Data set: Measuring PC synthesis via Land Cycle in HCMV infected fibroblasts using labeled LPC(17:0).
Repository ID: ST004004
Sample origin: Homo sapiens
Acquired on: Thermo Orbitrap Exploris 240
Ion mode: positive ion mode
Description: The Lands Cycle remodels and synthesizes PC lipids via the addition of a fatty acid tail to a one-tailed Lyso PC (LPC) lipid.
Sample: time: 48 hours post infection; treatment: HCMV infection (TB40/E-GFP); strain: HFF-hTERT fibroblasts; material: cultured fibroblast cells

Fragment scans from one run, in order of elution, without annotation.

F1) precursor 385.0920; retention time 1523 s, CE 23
| MZ | Abund % |
| ----- | ----- |
| 385.0923 | 100 |
| 158.9921 | 29 |
| 185.0805 | 28 |
| 134.8787 | 27 |
| 270.7700 | 27 |
| 144.8174 | 25 |

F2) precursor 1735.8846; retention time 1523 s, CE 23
| MZ | Abund % |
| ----- | ----- |
| 821.1175 | 100 |
| 351.9702 | 81 |
| 1250.4720 | 81 |
| 1075.6693 | 74 |
| 1069.4202 | 70 |
| 291.2652 | 67 |
| 802.3041 | 66 |

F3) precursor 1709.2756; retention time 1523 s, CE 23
| MZ | Abund % |
| ----- | ----- |
| 251.8518 | 100 |
| 1489.3660 | 99 |
| 184.1185 | 96 |
| 193.5356 | 94 |
| 912.4963 | 87 |
| 205.7405 | 85 |
| 508.4338 | 80 |
| 194.1243 | 79 |
| 263.1675 | 73 |

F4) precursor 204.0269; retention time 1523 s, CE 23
| MZ | Abund % |
| ----- | ----- |
| 204.0270 | 100 |
| 118.0942 | 14 |
| 67.8884 | 13 |
| 187.8304 | 12 |

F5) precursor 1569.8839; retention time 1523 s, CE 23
| MZ | Abund % |
| ----- | ----- |
| 298.1575 | 100 |
| 736.9592 | 78 |
| 1328.4083 | 73 |
| 994.6509 | 70 |
| 239.4324 | 70 |
| 186.4988 | 69 |
| 387.8105 | 67 |
| 258.9441 | 67 |
| 249.8143 | 62 |
| 439.7852 | 62 |
| 635.2482 | 62 |

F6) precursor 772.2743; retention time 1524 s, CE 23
| MZ | Abund % |
| ----- | ----- |
| 80.9479 | 100 |
| 175.1539 | 90 |
| 139.0930 | 85 |
| 151.1276 | 83 |
| 389.7492 | 83 |
| 120.9886 | 79 |
| 83.1057 | 78 |
| 135.9856 | 75 |

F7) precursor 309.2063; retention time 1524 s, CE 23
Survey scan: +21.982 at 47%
| MZ | Abund % |
| ----- | ----- |
| 163.8818 | 100 |
| 140.8921 | 99 |
| 208.1128 | 93 |
| 257.0827 | 89 |

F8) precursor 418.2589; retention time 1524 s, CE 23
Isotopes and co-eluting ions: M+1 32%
| MZ | Abund % |
| ----- | ----- |
| 384.7024 | 100 |
| 74.8946 | 95 |
| 150.9339 | 88 |
| 105.9126 | 88 |
| 159.0663 | 82 |
| 93.9948 | 81 |
| 131.8396 | 80 |
| 182.8012 | 80 |

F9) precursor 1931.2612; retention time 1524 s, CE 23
| MZ | Abund % |
| ----- | ----- |
| 1634.9475 | 100 |
| 158.5922 | 96 |
| 558.8535 | 93 |
| 182.4492 | 91 |
| 360.0416 | 86 |
| 991.8596 | 86 |
| 241.8098 | 83 |

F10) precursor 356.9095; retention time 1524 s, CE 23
| MZ | Abund % |
| ----- | ----- |
| 246.2738 | 100 |
| 260.9172 | 88 |
| 111.9782 | 82 |

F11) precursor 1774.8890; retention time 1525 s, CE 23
| MZ | Abund % |
| ----- | ----- |
| 338.1109 | 100 |
| 344.7050 | 97 |
| 363.3931 | 94 |
| 903.3160 | 89 |
| 163.1587 | 89 |
| 229.0681 | 85 |
| 201.8943 | 82 |
| 667.0255 | 80 |
| 155.0004 | 74 |

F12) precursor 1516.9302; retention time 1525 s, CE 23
| MZ | Abund % |
| ----- | ----- |
| 613.8259 | 100 |
| 629.2978 | 100 |
| 624.8262 | 98 |
| 253.4520 | 97 |
| 875.0961 | 93 |
| 547.1829 | 92 |
| 1067.4332 | 88 |
| 162.8493 | 87 |
| 301.0322 | 84 |
| 290.5794 | 83 |
| 336.5428 | 82 |
| 342.0837 | 81 |
| 544.7912 | 81 |
